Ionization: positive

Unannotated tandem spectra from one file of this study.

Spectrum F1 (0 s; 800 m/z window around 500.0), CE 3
MZ:
103.0924 105.0920 105.8919 106.8632 115.3189 124.0604 130.0023 131.6021 142.2292 155.1418 157.9985 161.9409 163.8835 166.3404 171.0827 182.1101 183.0243 193.0804 197.7086 217.1926 225.0778 230.7346 236.1056 285.6463 289.1320 387.1898 393.3044 726.9426
Int.:
53 18 100 33 20 50 52 9 29 10 19 57 17 32 46 7 30 5 45 20 25 17 28 14 17 41 63 22
